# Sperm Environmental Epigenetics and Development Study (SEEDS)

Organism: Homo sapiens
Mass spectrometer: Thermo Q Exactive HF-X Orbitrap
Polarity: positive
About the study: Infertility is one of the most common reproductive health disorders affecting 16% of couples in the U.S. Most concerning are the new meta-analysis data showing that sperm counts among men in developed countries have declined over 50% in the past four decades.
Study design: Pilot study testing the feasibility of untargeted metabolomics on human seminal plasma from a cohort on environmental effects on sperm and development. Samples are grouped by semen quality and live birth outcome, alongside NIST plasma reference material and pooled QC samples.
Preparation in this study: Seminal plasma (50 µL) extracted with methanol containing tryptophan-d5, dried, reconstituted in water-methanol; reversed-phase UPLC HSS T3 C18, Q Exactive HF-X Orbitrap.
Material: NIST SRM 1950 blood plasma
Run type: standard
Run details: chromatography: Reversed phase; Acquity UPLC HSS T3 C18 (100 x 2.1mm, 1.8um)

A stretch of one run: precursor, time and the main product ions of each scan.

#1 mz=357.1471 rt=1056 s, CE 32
	58.0651 [1]
	86.0958 [2]
	90.9766 [1]
	100.1110 [3]
	201.8641 [1]
	202.8736 [6]
	218.8684 [4]
	220.8864 [4]
	242.9030 [2]
	247.2720 [1]
	272.9485 [1]
	278.9379 [3]
	283.2580 [4]
	284.2606 [1]
	290.9608 [6]
	296.9533 [7]
	297.2831 [2]
	308.9715 [5]
	314.9593 [3]
	328.9032 [1]
	346.9150 [2]
	357.1422 [100]

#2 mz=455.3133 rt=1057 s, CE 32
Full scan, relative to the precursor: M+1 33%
	203.8841 [3]
	217.8661 [2]
	231.2272 [2]
	441.9087 [2]
	455.3174 [100]

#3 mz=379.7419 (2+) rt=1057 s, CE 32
	81.0698 [2]
	86.0965 [14]
	95.0857 [3]
	100.1115 [5]
	104.1068 [3]
	125.0007 [6]
	184.0735 [100]
	185.0767 [4]
	256.0018 [5]
	259.0012 [9]
	262.2532 [4]
	264.2699 [2]
	286.1443 [3]
	318.1706 [2]
	347.1750 [3]
	363.2382 [9]
	363.7369 [4]
	364.2441 [3]
	370.2401 [7]
	370.7362 [35]
	371.2382 [13]
	379.7428 [6]

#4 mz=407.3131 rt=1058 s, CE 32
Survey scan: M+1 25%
	118.9323 [1]
	184.0734 [1]
	302.7692 [1]
	407.3139 [100]

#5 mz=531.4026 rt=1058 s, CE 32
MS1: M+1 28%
	59.0412 [2]
	59.0468 [2]
	132.0815 [2]
	195.1322 [1]
	409.7112 [2]
	531.4034 [100]

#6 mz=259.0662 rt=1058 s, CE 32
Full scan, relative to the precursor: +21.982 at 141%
	51.9404 [3]
	67.9351 [5]
	83.9302 [2]
	167.0178 [10]
	170.1187 [4]
	183.0159 [5]
	185.0296 [29]
	197.0305 [16]
	201.0241 [8]
	201.8660 [7]
	203.8819 [4]
	213.0279 [3]
	215.0404 [100]
	218.8686 [14]
	219.8755 [14]
	220.8822 [3]
	227.0516 [9]
	231.0359 [4]
	232.8868 [2]
	245.0510 [100]

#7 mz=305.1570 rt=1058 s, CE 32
	51.9403 [6]
	67.9351 [11]
	84.9376 [3]
	102.9479 [3]
	184.8638 [3]
	201.8661 [11]
	202.8733 [29]
	203.8794 [8]
	216.8904 [5]
	217.8578 [3]
	218.8681 [35]
	219.8757 [12]
	220.8840 [44]
	221.8852 [4]
	230.8659 [4]
	232.8818 [3]
	234.8998 [7]
	242.9061 [6]
	272.9527 [2]
	277.8530 [2]
	290.9636 [11]
	305.1580 [100]

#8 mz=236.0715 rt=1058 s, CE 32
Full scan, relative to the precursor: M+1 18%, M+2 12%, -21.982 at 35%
	51.9403 [15]
	75.9354 [10]
	83.9299 [23]
	90.9765 [9]
	101.9398 [12]
	104.9481 [10]
	105.0335 [15]
	106.9632 [16]
	107.9618 [100]
	108.9593 [25]
	119.9515 [12]
	125.9713 [34]
	127.9676 [14]
	130.9435 [22]
	174.0064 [83]
	175.9971 [22]
	176.0225 [39]
	189.9575 [16]
	207.9677 [24]
	208.0459 [10]
	221.9542 [12]
	222.0304 [10]

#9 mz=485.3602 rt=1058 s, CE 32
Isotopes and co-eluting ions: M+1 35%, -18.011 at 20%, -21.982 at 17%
	53.9258 [4]
	85.0383 [3]
	175.0725 [4]
	208.8854 [3]
	219.0627 [14]
	268.9609 [3]
	269.9667 [4]
	313.9582 [9]
	467.3521 [4]
	485.3659 [100]

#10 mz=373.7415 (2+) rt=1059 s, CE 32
	67.9200 [8]
	71.9676 [6]
	86.0962 [13]
	93.6331 [6]
	101.1607 [6]
	104.1075 [9]
	124.9996 [7]
	141.3825 [6]
	165.0924 [7]
	184.0730 [100]
	222.5537 [6]
	259.0018 [14]
	284.2673 [27]
	286.1396 [9]
	302.7891 [12]
	306.9421 [8]
	324.9552 [11]
	364.2390 [19]
	364.7357 [25]
	365.2359 [18]
	373.7425 [12]
	663.8164 [7]

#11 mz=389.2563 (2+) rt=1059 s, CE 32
	57.0700 [4]
	86.0964 [14]
	93.0704 [4]
	104.1068 [4]
	124.9997 [5]
	184.0735 [100]
	250.2534 [5]
	256.0015 [3]
	259.0007 [10]
	279.1362 [4]
	286.1441 [24]
	286.6480 [6]
	287.1502 [14]
	293.1534 [8]
	363.7354 [19]
	364.2383 [29]
	364.7374 [46]
	373.2469 [4]
	373.7403 [11]
	380.7508 [6]
	389.2592 [7]
	496.2442 [6]

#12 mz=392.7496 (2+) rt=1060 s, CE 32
	55.0546 [2]
	81.0696 [3]
	86.0965 [13]
	93.0697 [2]
	95.0851 [2]
	102.0906 [2]
	104.1068 [2]
	125.0004 [6]
	149.0239 [2]
	149.0596 [4]
	184.0735 [100]
	185.0769 [4]
	259.0014 [8]
	262.2531 [10]
	270.2769 [3]
	333.2783 [3]
	382.7329 [2]
	383.2520 [6]
	383.7448 [38]
	384.2472 [16]
	392.7529 [9]
	582.4158 [2]

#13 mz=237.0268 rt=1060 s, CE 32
	71.0492 [15]
	73.0467 [18]
	76.9324 [9]
	91.0562 [8]
	94.9425 [10]
	106.9436 [47]
	107.0513 [9]
	108.9593 [83]
	120.9585 [9]
	122.9734 [10]
	126.9693 [11]
	148.9727 [10]
	150.9894 [12]
	161.0108 [8]
	191.0230 [15]
	205.0002 [9]
	207.0304 [7]
	207.0673 [19]
	209.0291 [12]
	222.9529 [15]
	223.0123 [8]
	223.0634 [100]

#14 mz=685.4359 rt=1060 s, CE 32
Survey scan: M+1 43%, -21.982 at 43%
	91.9373 [1]
	184.0743 [3]
	302.7726 [1]
	643.6611 [1]
	685.4359 [100]

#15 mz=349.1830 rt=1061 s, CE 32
	139.0155 [2]
	200.8787 [4]
	216.8753 [3]
	218.8920 [4]
	272.9838 [7]
	302.7847 [1]
	302.9474 [5]
	320.9613 [6]
	349.1834 [100]

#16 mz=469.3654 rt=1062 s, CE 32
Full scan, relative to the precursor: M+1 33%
	52.1492 [2]
	214.8139 [2]
	329.1741 [4]
	469.3617 [100]

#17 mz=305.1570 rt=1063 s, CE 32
	51.9404 [8]
	67.9350 [12]
	84.9378 [3]
	102.9480 [4]
	184.8640 [2]
	200.8562 [3]
	201.8656 [14]
	202.8733 [34]
	203.8794 [10]
	216.8898 [6]
	217.8579 [4]
	218.8683 [42]
	219.8753 [14]
	220.8839 [51]
	221.8847 [5]
	230.8662 [4]
	232.8834 [3]
	234.8990 [8]
	242.9061 [7]
	277.8516 [3]
	290.9624 [15]
	305.1580 [100]

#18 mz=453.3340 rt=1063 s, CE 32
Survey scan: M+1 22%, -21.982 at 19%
	187.0367 [100]
	453.3356 [39]

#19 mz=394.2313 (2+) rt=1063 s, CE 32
	71.0729 [5]
	86.0965 [47]
	125.0003 [16]
	155.9618 [6]
	163.0155 [19]
	171.9941 [6]
	174.9908 [5]
	184.0735 [33]
	185.0105 [5]
	186.0091 [5]
	189.0067 [9]
	190.0041 [11]
	225.0410 [5]
	226.0406 [6]
	240.0548 [5]
	337.1664 [13]
	338.1650 [50]
	339.1673 [7]
	391.2244 [11]
	450.2982 [100]
	451.3009 [19]
	502.3285 [11]

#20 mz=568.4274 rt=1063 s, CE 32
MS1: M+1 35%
	107.0863 [51]
	119.0857 [100]
	131.0851 [55]
	133.1022 [45]
	145.1034 [62]
	147.9016 [33]
	157.1025 [45]
	159.1182 [46]
	171.1194 [41]
	173.1312 [32]
	476.3617 [46]
	515.9042 [39]
	568.4266 [88]

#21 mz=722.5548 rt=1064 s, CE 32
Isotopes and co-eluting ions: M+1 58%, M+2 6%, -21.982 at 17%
	184.0714 [1]
	203.0514 [1]
	542.4867 [1]
	560.4975 [1]
	722.5549 [100]

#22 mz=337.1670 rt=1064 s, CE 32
	67.9351 [16]
	170.9961 [19]
	174.9907 [19]
	185.0115 [22]
	189.0059 [47]
	199.0267 [14]
	201.8647 [21]
	202.8733 [78]
	203.0210 [16]
	203.8809 [22]
	216.8864 [16]
	218.8672 [100]
	219.8746 [21]
	220.8840 [82]
	225.0419 [25]
	230.8686 [16]
	239.0570 [21]
	242.9062 [21]
	272.9506 [14]
	290.9644 [73]
	308.9790 [61]
	337.1689 [69]

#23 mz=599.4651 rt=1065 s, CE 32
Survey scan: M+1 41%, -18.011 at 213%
	176.0398 [1]
	203.8803 [2]
	291.8084 [2]
	307.8078 [2]
	308.8095 [2]
	313.2753 [2]
	389.2615 [6]
	391.2834 [1]
	405.8748 [2]
	435.9220 [2]
	439.9202 [2]
	453.9211 [2]
	599.4666 [100]

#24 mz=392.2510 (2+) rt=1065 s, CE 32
	81.0697 [10]
	86.0962 [29]
	124.9998 [14]
	149.0239 [20]
	149.0610 [22]
	150.0270 [9]
	163.0128 [6]
	184.0734 [100]
	184.1088 [8]
	262.2529 [8]
	264.2686 [9]
	266.9834 [12]
	270.2789 [17]
	333.1523 [8]
	333.2789 [11]
	334.1694 [11]
	335.1697 [51]
	352.6824 [6]
	382.7460 [17]
	383.2484 [8]
	383.7448 [37]
	450.2973 [44]

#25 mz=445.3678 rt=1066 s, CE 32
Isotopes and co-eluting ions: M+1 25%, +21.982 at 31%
	57.0701 [26]
	69.0702 [37]
	71.0858 [23]
	81.0702 [33]
	83.0857 [35]
	93.0702 [15]
	95.0858 [27]
	97.1014 [31]
	107.0861 [19]
	109.1017 [21]
	111.1174 [22]
	121.1009 [16]
	135.1170 [14]
	139.0756 [100]
	149.1326 [20]
	163.1480 [22]
	165.0561 [23]
	165.0922 [23]
	193.0861 [24]
	289.2890 [25]
	307.2993 [28]
	445.3721 [97]

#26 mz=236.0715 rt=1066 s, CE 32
	51.9404 [15]
	80.9478 [10]
	83.9298 [21]
	101.9404 [11]
	105.0336 [17]
	106.9435 [18]
	106.9642 [24]
	107.9618 [100]
	108.9589 [32]
	118.9434 [9]
	119.9508 [10]
	125.9721 [42]
	127.9679 [16]
	130.9432 [16]
	174.0058 [74]
	175.9978 [30]
	176.0225 [41]
	189.9565 [19]
	204.0196 [10]
	207.9669 [16]
	208.0450 [14]
	221.9543 [12]

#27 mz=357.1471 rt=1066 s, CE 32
	58.0652 [13]
	67.9346 [12]
	80.9476 [17]
	84.9377 [18]
	86.0955 [11]
	100.0747 [11]
	100.1109 [33]
	201.8634 [12]
	202.8741 [100]
	203.8781 [15]
	218.8688 [61]
	219.8659 [13]
	220.8841 [68]
	242.9035 [16]
	272.9492 [17]
	278.9394 [47]
	283.2592 [35]
	290.9611 [84]
	296.9501 [96]
	308.9750 [88]
	310.9649 [16]
	314.9597 [38]

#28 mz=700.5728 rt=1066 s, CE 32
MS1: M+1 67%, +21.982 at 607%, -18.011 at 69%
	184.0725 [45]
	264.2693 [100]
	520.5129 [15]

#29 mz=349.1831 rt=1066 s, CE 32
	64.9775 [1]
	113.9451 [1]
	139.0153 [2]
	196.9764 [1]
	200.8782 [4]
	210.1364 [1]
	216.8322 [1]
	216.8737 [4]
	218.8910 [5]
	272.9824 [8]
	302.9475 [4]
	320.9566 [5]
	349.1834 [100]

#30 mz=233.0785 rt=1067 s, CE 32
	72.0447 [26]
	99.0801 [26]
	104.9632 [43]
	106.9592 [100]
	116.9847 [28]
	124.9697 [73]
	131.0007 [42]
	143.0018 [22]
	143.0699 [19]
	144.0739 [23]
	144.1008 [25]
	157.0171 [42]
	174.0065 [28]
	174.9945 [26]
	175.0279 [45]
	185.9860 [29]
	188.0011 [27]
	189.0088 [29]
	201.0119 [50]
	201.0756 [22]
	205.0378 [42]
	219.0234 [45]

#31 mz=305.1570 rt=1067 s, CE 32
	51.9404 [8]
	67.9351 [12]
	84.9372 [4]
	102.9480 [3]
	201.8657 [15]
	202.8734 [33]
	203.8797 [11]
	216.8898 [5]
	217.8561 [3]
	218.8681 [37]
	219.8749 [14]
	220.8841 [51]
	221.8848 [5]
	230.8683 [4]
	232.8818 [4]
	234.8986 [7]
	236.8789 [3]
	242.9050 [8]
	272.9529 [2]
	277.8534 [3]
	290.9620 [14]
	305.1581 [100]

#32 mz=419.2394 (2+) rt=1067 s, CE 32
	71.0861 [15]
	81.0702 [5]
	85.1012 [10]
	86.0965 [51]
	107.0490 [6]
	125.0001 [20]
	149.0238 [30]
	155.9625 [12]
	163.0158 [19]
	181.0249 [5]
	184.0736 [66]
	185.0115 [5]
	189.0051 [5]
	190.0049 [7]
	240.1000 [5]
	312.1478 [5]
	362.1658 [25]
	371.7436 [5]
	417.2416 [14]
	476.3143 [100]
	477.3194 [25]
	526.3262 [7]

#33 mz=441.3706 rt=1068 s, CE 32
	171.0051 [21]
	315.1569 [100]

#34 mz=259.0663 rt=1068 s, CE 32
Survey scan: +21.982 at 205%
	51.9404 [2]
	67.9349 [6]
	88.0383 [2]
	129.0176 [2]
	167.0182 [12]
	170.1172 [3]
	171.0130 [2]
	183.0156 [6]
	185.0295 [31]
	197.0297 [14]
	201.0251 [9]
	201.8652 [6]
	202.8749 [3]
	203.8821 [3]
	213.0240 [4]
	215.0402 [96]
	218.8684 [19]
	219.8762 [18]
	220.8827 [4]
	227.0494 [10]
	231.0359 [7]
	245.0508 [100]

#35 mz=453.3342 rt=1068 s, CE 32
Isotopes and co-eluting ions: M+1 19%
	187.0369 [100]
	187.0952 [5]
	216.1571 [4]
	439.1570 [5]

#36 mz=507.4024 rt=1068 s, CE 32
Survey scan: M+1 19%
	51.1677 [1]
	56.3744 [3]
	58.1285 [1]
	60.7308 [1]
	80.9480 [1]
	107.3029 [1]
	302.7756 [1]
	507.4067 [100]

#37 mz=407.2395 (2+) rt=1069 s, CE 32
	81.0703 [7]
	86.0965 [54]
	95.0854 [7]
	125.0003 [19]
	155.9612 [8]
	163.0156 [22]
	171.9940 [7]
	184.0735 [45]
	185.0107 [6]
	189.0057 [10]
	190.0033 [16]
	204.0202 [6]
	226.0419 [8]
	240.0553 [7]
	312.1505 [17]
	337.1687 [12]
	338.1652 [55]
	339.1694 [11]
	417.2420 [10]
	476.3139 [100]
	477.3164 [22]
	502.3290 [24]

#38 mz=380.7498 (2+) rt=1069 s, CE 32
	57.9354 [6]
	86.0965 [18]
	100.1122 [69]
	125.0006 [9]
	131.0006 [8]
	135.7925 [6]
	184.0734 [100]
	194.2574 [6]
	202.8745 [7]
	246.9813 [7]
	257.4390 [7]
	259.0038 [9]
	294.1613 [9]
	371.2453 [18]
	371.7437 [34]
	372.2567 [8]
	380.7493 [17]
	739.6696 [7]

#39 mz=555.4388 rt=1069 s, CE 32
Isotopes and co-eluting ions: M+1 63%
	61.7110 [3]
	61.7188 [2]
	268.4511 [1]
	555.4405 [100]

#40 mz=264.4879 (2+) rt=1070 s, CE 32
	57.9350 [9]
	74.9376 [12]
	96.9378 [11]
	99.0801 [7]
	128.9644 [8]
	146.9742 [17]
	208.8817 [8]
	209.8798 [10]
	210.8814 [13]
	218.4459 [10]
	220.4448 [22]
	220.9444 [11]
	227.4518 [100]
	227.9516 [32]
	229.4500 [12]
	234.4599 [42]
	234.9598 [15]
	236.4559 [44]
	236.9552 [18]
	243.4655 [18]
	243.9652 [7]
	289.9162 [17]

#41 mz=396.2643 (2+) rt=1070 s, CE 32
	57.0702 [4]
	81.0699 [3]
	86.0965 [13]
	93.0700 [3]
	104.1073 [4]
	125.0004 [5]
	184.0735 [100]
	256.0008 [3]
	259.0021 [8]
	264.2682 [5]
	293.1517 [26]
	293.6527 [5]
	294.1594 [13]
	300.1596 [8]
	370.7444 [16]
	371.2459 [32]
	371.7449 [42]
	380.2526 [4]
	380.7502 [10]
	387.7586 [4]
	496.2468 [5]
	558.4198 [3]

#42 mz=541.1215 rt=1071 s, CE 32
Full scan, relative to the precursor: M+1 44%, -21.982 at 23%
	83.9494 [4]
	137.1197 [3]
	477.7021 [3]
	522.5336 [3]
	541.1204 [100]

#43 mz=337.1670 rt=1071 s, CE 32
	67.9351 [23]
	170.9958 [30]
	174.9909 [29]
	185.0130 [33]
	189.0057 [65]
	201.8644 [28]
	202.8736 [86]
	203.0205 [24]
	203.8796 [22]
	216.8844 [16]
	218.8677 [100]
	219.8739 [29]
	220.8840 [89]
	225.0405 [33]
	234.8996 [20]
	239.0570 [26]
	242.9070 [25]
	272.9538 [21]
	290.9643 [72]
	308.9784 [73]
	335.1523 [17]
	337.1673 [80]

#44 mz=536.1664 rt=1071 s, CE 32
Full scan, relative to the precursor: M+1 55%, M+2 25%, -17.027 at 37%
	91.0549 [18]
	149.0447 [31]
	167.0546 [28]
	184.0738 [28]
	281.0549 [24]
	299.0617 [100]
	324.3005 [19]

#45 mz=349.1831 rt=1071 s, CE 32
	72.9925 [1]
	200.8782 [6]
	216.8733 [4]
	218.8901 [4]
	272.9810 [4]
	302.9471 [6]
	320.9638 [7]
	349.1828 [100]

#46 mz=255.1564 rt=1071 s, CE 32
	76.9326 [35]
	84.0781 [20]
	87.0803 [100]
	180.0269 [21]
	196.9590 [24]
	212.8793 [44]
	241.0359 [36]

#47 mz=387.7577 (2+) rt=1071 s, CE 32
	57.0702 [4]
	86.0965 [13]
	93.0700 [4]
	104.1072 [4]
	125.0002 [6]
	184.0736 [100]
	185.0765 [4]
	259.0015 [11]
	264.2686 [7]
	286.1439 [3]
	293.1520 [20]
	293.6533 [7]
	294.1567 [13]
	300.1603 [7]
	362.2586 [3]
	370.7383 [6]
	371.2491 [26]
	371.7459 [36]
	372.2455 [14]
	380.7487 [6]
	387.7586 [5]
	496.2443 [6]

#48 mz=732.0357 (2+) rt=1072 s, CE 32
	104.1071 [13]
	125.0000 [6]
	184.0735 [100]
	185.0766 [4]
	258.0036 [3]
	264.2688 [10]
	280.2635 [5]
	462.7802 [3]
	463.2825 [3]
	471.7842 [8]
	472.2852 [10]
	472.7842 [4]
	502.4981 [8]
	520.5097 [10]
	521.2649 [20]
	521.5128 [3]
	522.2645 [13]
	523.2637 [4]
	723.0350 [3]
	732.0363 [32]
	759.4938 [3]
	884.4901 [3]

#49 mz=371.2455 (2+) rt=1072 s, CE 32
	86.0964 [14]
	125.0000 [4]
	162.9469 [4]
	184.0734 [100]
	202.8727 [7]
	218.8689 [3]
	259.0005 [5]
	264.2630 [4]
	286.1445 [4]
	286.9306 [4]
	292.9205 [4]
	293.1519 [19]
	293.6533 [4]
	300.1573 [5]
	302.8035 [4]
	304.9400 [13]
	310.9303 [4]
	311.2928 [20]
	312.2986 [10]
	322.9501 [5]
	362.2578 [11]
	362.7614 [4]

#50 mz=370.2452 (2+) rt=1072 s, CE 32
	57.0704 [4]
	67.0546 [3]
	69.0704 [3]
	71.0860 [4]
	79.0544 [3]
	81.0698 [4]
	86.0963 [8]
	93.0703 [5]
	121.1018 [3]
	184.0735 [28]
	202.8732 [6]
	218.8674 [3]
	256.0027 [25]
	264.2717 [6]
	304.9422 [8]
	310.9332 [5]
	311.2108 [3]
	311.2944 [100]
	322.9556 [9]
	335.3903 [3]
	370.2475 [54]
	434.1792 [4]

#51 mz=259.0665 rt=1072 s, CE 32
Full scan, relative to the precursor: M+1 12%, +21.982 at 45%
	53.0519 [2]
	67.9348 [5]
	144.9573 [2]
	146.8281 [3]
	167.0197 [12]
	183.0157 [7]
	185.0294 [29]
	196.9765 [2]
	197.0292 [15]
	201.0247 [8]
	201.8659 [9]
	212.9707 [2]
	213.0275 [5]
	215.0401 [100]
	215.0871 [5]
	218.8662 [12]
	219.8743 [14]
	220.8815 [3]
	227.0428 [5]
	229.0571 [3]
	231.0350 [6]
	245.0509 [95]

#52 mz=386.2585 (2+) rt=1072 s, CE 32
	57.0702 [7]
	67.0544 [5]
	79.0543 [6]
	81.0700 [6]
	86.0964 [12]
	93.0703 [8]
	95.0860 [5]
	104.1069 [6]
	107.0859 [4]
	121.1013 [4]
	184.0733 [29]
	214.9408 [4]
	247.1287 [5]
	256.0033 [44]
	264.2682 [12]
	369.7477 [10]
	370.2452 [100]
	370.7460 [40]
	379.2491 [5]
	386.2589 [13]
	434.1742 [9]
	493.2509 [7]

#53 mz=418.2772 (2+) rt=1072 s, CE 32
	86.0965 [36]
	95.0859 [4]
	125.0004 [14]
	163.0156 [11]
	184.0734 [100]
	185.0777 [4]
	259.0017 [5]
	293.1497 [16]
	294.1578 [10]
	300.1601 [4]
	357.1517 [21]
	370.7461 [14]
	371.2455 [26]
	371.7454 [28]
	372.2471 [11]
	372.7436 [4]
	380.2525 [6]
	380.7501 [10]
	387.7571 [6]
	478.3289 [51]
	479.3274 [5]
	524.3198 [4]

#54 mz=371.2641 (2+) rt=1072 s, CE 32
	86.0965 [16]
	124.9999 [7]
	180.9590 [3]
	184.0736 [100]
	185.0783 [4]
	202.8745 [7]
	218.8671 [5]
	220.8844 [4]
	256.0063 [4]
	259.0007 [5]
	264.2677 [7]
	293.1518 [15]
	293.6553 [5]
	294.1580 [4]
	300.1572 [6]
	304.9425 [13]
	310.9321 [6]
	312.2982 [10]
	322.9523 [11]
	324.9485 [3]
	362.2600 [12]
	362.7628 [4]

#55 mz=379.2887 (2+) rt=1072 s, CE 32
	67.0544 [8]
	79.0543 [11]
	81.0697 [10]
	86.0960 [18]
	93.0696 [11]
	95.0847 [9]
	104.1071 [12]
	121.1012 [8]
	184.0733 [42]
	196.9290 [9]
	237.9948 [8]
	256.0030 [44]
	264.2679 [14]
	354.2731 [13]
	363.2766 [23]
	363.7833 [10]
	369.7438 [21]
	370.2453 [100]
	370.7451 [43]
	372.2797 [14]
	434.1721 [16]
	493.2442 [11]

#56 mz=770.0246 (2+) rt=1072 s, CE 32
	124.9999 [9]
	184.0735 [100]
	185.0765 [6]
	258.0046 [4]
	264.2696 [6]
	460.1957 [2]
	462.1882 [2]
	463.1860 [3]
	478.3313 [8]
	519.2652 [4]
	521.2654 [27]
	522.2632 [12]
	524.3135 [16]
	525.3187 [3]
	597.4915 [3]
	759.4916 [5]
	760.4902 [3]
	770.0348 [3]
	777.5068 [4]
	778.5117 [2]
	780.5541 [11]
	781.5504 [2]

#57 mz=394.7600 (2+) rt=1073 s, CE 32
	57.0702 [4]
	67.0542 [5]
	79.0542 [4]
	81.0701 [4]
	86.0966 [9]
	93.0703 [7]
	95.0859 [5]
	104.1067 [5]
	184.0735 [23]
	196.9286 [4]
	247.1279 [4]
	255.0055 [5]
	256.0032 [27]
	260.1365 [4]
	264.2691 [8]
	369.2471 [10]
	369.7473 [21]
	370.2455 [100]
	379.2492 [11]
	386.2594 [11]
	434.1774 [8]
	493.2491 [7]

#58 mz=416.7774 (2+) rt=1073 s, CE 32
	86.0966 [18]
	91.0550 [9]
	93.0697 [4]
	104.1082 [4]
	184.0731 [100]
	184.1084 [6]
	256.0034 [11]
	264.2689 [10]
	293.1534 [23]
	294.1609 [11]
	302.7669 [5]
	356.1544 [6]
	369.2425 [7]
	370.2429 [30]
	370.7487 [9]
	371.2439 [33]
	371.7409 [23]
	380.2465 [8]
	380.7521 [7]
	386.2588 [5]
	387.7527 [6]
	478.3236 [13]

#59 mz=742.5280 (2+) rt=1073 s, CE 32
	104.1069 [52]
	146.9821 [47]
	162.9561 [29]
	184.0734 [89]
	206.0548 [28]
	258.0030 [15]
	259.0029 [15]
	264.2698 [29]
	482.2791 [15]
	482.7744 [22]
	483.2763 [24]
	519.2639 [19]
	521.2648 [100]
	522.2641 [73]
	542.4905 [86]
	543.4956 [15]
	666.4828 [74]
	667.4874 [17]
	683.4653 [65]
	725.5582 [83]
	726.5618 [28]
	742.5344 [91]

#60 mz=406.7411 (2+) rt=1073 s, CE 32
	57.0697 [10]
	86.0965 [91]
	93.0713 [10]
	95.0861 [11]
	124.9999 [25]
	140.9849 [10]
	157.0151 [10]
	163.0159 [38]
	174.9908 [11]
	184.0734 [100]
	185.0122 [11]
	189.0063 [21]
	190.0026 [10]
	225.0428 [21]
	296.0401 [11]
	333.1523 [12]
	336.1494 [27]
	419.2582 [9]
	476.3180 [33]
	478.3287 [97]
	479.3287 [16]
	500.3133 [13]

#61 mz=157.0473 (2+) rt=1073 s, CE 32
	74.9373 [5]
	88.9534 [7]
	92.9036 [42]
	92.9462 [7]
	93.9016 [15]
	104.9484 [35]
	106.9641 [17]
	108.9413 [21]
	110.9152 [8]
	110.9568 [24]
	115.0148 [19]
	120.9411 [5]
	122.9144 [17]
	122.9564 [5]
	124.9298 [100]
	124.9723 [6]
	125.9280 [17]
	127.0339 [5]
	129.0297 [4]
	138.9512 [4]
	142.9402 [32]
	143.9379 [11]

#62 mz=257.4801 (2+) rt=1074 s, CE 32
	51.9403 [13]
	125.0272 [54]
	140.0687 [23]
	145.9630 [13]
	146.9744 [12]
	166.9459 [17]
	180.9617 [81]
	194.9783 [42]
	196.9564 [71]
	200.8992 [16]
	202.8845 [51]
	203.8838 [18]
	210.9717 [100]
	214.9691 [13]
	216.8790 [12]
	217.8837 [29]
	218.8819 [44]
	219.8861 [15]
	224.9891 [31]
	227.4524 [23]
	228.9858 [13]
	242.9960 [19]

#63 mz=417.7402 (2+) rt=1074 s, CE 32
	86.0965 [42]
	124.9998 [18]
	163.0159 [10]
	184.0738 [100]
	256.0057 [14]
	264.2659 [9]
	293.1494 [10]
	294.1555 [8]
	329.1739 [10]
	356.1527 [14]
	357.1504 [45]
	370.2442 [39]
	370.7476 [14]
	371.2464 [32]
	371.7494 [19]
	372.2444 [19]
	380.2487 [7]
	380.7567 [8]
	419.2559 [10]
	478.3294 [68]
	479.3285 [14]
	524.3122 [15]
